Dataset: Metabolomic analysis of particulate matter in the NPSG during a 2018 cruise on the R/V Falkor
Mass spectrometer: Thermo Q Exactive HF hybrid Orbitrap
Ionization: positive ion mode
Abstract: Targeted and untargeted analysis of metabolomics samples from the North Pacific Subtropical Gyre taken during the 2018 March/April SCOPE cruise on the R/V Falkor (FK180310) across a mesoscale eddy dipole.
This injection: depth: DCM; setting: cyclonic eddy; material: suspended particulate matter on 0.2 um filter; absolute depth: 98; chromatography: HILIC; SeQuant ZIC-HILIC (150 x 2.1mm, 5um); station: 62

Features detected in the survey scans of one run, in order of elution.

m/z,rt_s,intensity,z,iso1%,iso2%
536.843,1280,1.3e5,-,-,-
748.833,1281,2.7e5,-,-,-
753.748,1281,1.9e5,-,-,-
64.987,1281,1.9e5,-,-,-
717.772,1281,1.5e5,-,-,-
668.794,1281,1.5e5,-,-,-
883.765,1281,1.3e5,-,-,-
713.826,1282,2.6e5,-,-,-
866.726,1282,2.6e5,-,-,-
227.312,1282,2.5e5,-,-,-
730.296,1282,2.2e5,-,-,-
642.807,1282,2.1e5,-,-,-
675.780,1282,2.1e5,-,-,-
359.881,1282,2.0e5,-,-,-
803.287,1282,1.9e5,-,-,-
475.874,1282,1.9e5,-,-,-
842.714,1282,1.8e5,-,-,-
290.910,1282,1.3e5,-,-,-
795.740,1282,2.7e5,-,-,-
635.323,1282,2.3e5,2,52,-
676.776,1282,2.0e5,-,-,-
604.321,1282,2.0e5,-,-,-
94.930,1282,1.7e5,-,-,-
480.821,1282,1.7e5,-,-,-
798.750,1282,1.7e5,-,-,-
778.301,1282,1.6e5,-,-,-
142.967,1282,1.5e5,-,-,-
211.952,1283,2.5e5,-,-,-
622.858,1283,1.7e5,-,-,-
553.313,1283,1.2e5,-,-,-
111.081,1283,1.2e5,-,-,-
589.825,1284,2.7e5,-,-,-
780.714,1284,2.1e5,-,-,-
660.781,1284,1.6e5,-,-,-
237.110,1284,1.5e5,-,-,-
291.888,1284,1.3e5,-,-,-
567.843,1285,2.6e5,-,-,-
797.808,1285,2.6e5,-,-,-
794.805,1285,2.1e5,-,-,-
578.834,1285,2.0e5,-,-,-
196.941,1285,2.0e5,-,-,-
128.846,1285,2.0e5,-,-,-
695.789,1285,1.9e5,-,-,-
360.923,1285,1.7e5,-,-,-
374.892,1285,1.5e5,-,-,-
820.291,1285,1.5e5,-,-,-
506.874,1285,1.5e5,-,-,-
96.958,1285,1.2e5,-,-,-
622.798,1286,2.3e5,-,-,-
129.063,1286,2.3e5,-,-,-
838.768,1286,2.1e5,-,-,-
80.954,1286,1.7e5,-,-,-
780.839,1286,1.4e5,-,-,-
631.817,1287,2.7e5,-,-,-
839.800,1287,2.2e5,-,-,-
504.837,1287,2.2e5,-,-,-
398.847,1287,1.9e5,-,-,-
602.789,1287,1.4e5,-,-,-
876.278,1287,1.4e5,-,-,-
292.883,1288,2.7e5,-,-,-
186.918,1288,1.6e5,-,-,-
139.018,1288,1.4e5,-,-,-
136.950,1288,1.3e5,-,-,-
111.040,1288,1.3e5,-,-,-
593.331,1289,2.6e5,-,-,-
160.901,1289,2.0e5,-,-,-
736.748,1289,2.0e5,-,-,-
779.770,1289,1.9e5,-,-,-
820.732,1289,1.9e5,-,-,-
569.816,1289,1.4e5,-,-,-
209.942,1289,1.4e5,-,-,-
330.877,1289,2.7e5,-,-,-
684.798,1289,2.4e5,-,-,-
768.781,1289,2.4e5,-,-,-
505.843,1289,1.3e5,-,-,-
94.547,1290,2.3e5,-,-,-
